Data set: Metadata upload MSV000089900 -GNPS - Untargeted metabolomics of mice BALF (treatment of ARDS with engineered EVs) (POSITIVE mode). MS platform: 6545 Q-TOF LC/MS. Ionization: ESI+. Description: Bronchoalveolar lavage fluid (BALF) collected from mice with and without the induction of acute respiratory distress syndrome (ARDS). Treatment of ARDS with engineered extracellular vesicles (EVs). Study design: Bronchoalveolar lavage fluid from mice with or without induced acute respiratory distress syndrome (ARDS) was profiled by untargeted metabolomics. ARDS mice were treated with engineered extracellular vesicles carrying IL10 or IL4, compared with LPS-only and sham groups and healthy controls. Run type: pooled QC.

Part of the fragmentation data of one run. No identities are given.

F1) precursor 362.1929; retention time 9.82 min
89.0575[2] 111.0446[2] 111.0694[1] 133.0587[5] 134.0892[3] 145.0956[1] 303.1281[1] 324.0066[3] 344.7331[1] 362.1926[100]

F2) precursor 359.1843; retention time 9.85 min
185.1137[2] 299.0549[2] 340.7777[1] 341.1873[1] 341.9814[1] 344.9475[1] 351.2026[5] 359.1850[100]

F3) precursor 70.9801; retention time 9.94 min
70.9816[12] 71.0086[1] 71.0490[100] 71.0919[1]

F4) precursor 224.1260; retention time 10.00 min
58.9602[79] 69.0500[35] 117.0679[28] 180.9133[87] 180.9549[10] 185.9535[27] 192.9551[100] 206.0656[77]

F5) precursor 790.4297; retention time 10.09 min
221.1284[4] 447.2447[2] 644.6351[2] 656.5599[3] 663.0867[1] 683.3055[1] 695.1887[4] 713.4008[1] 713.7392[2] 717.1312[3] 748.9713[6] 758.1461[2] 758.3527[5] 759.6256[4] 778.5298[5] 780.4535[5] 780.9551[2] 783.9663[5] 784.0902[1] 786.3361[5] 787.0533[5] 788.1478[2] 788.3033[5] 788.3458[3] 788.4836[10] 788.6085[7] 788.6501[6] 788.7959[11] 788.9005[1] 790.4294[100]

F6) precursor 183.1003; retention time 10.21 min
123.0806[5] 136.9350[10] 136.9806[4] 151.0365[3] 152.9049[7] 165.0105[9] 165.0522[33] 174.0643[17] 183.0990[100]

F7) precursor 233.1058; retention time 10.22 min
81.0336[20] 84.9603[100] 126.9341[31] 129.0061[10] 135.0560[14] 136.9298[7] 142.9836[25] 156.9761[9] 183.0319[31] 184.9316[30] 187.9938[5] 201.8870[23] 220.8165[8]

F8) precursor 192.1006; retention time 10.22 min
127.9568[9] 130.0961[2] 145.9775[5] 157.9337[2] 158.0660[7] 159.9810[16] 160.0517[8] 173.9974[2] 182.9254[16] 182.9660[1] 192.0994[100]

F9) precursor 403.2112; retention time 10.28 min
239.0824[1] 276.1530[2] 281.1455[1] 370.8795[2] 379.7142[4] 384.8894[1] 385.0455[1] 386.9386[1] 387.6623[1] 395.2251[8] 403.2110[100]

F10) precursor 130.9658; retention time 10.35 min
84.9605[100] 86.9706[4] 102.9434[7] 130.9661[55]

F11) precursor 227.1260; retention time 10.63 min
79.0407[41] 84.9605[100] 96.9963[78] 100.9647[49] 109.0618[22] 165.0255[16] 195.0884[83]

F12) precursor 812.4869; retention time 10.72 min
105.0704[2] 498.4448[2] 628.6520[4] 634.1548[1] 698.1359[2] 717.1428[3] 764.0101[4] 770.9460[4] 775.4689[4] 785.0555[4] 790.6794[4] 792.4672[4] 792.4972[4] 796.3665[3] 796.5509[3] 798.8666[4] 804.9495[4] 806.9667[4] 807.7981[4] 808.5892[4] 809.8637[4] 810.3713[7] 810.5763[5] 810.9456[5] 812.4866[100]
